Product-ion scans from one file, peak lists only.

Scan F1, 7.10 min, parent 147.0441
{147.044, 999};{103.054, 267};{91.054, 84}
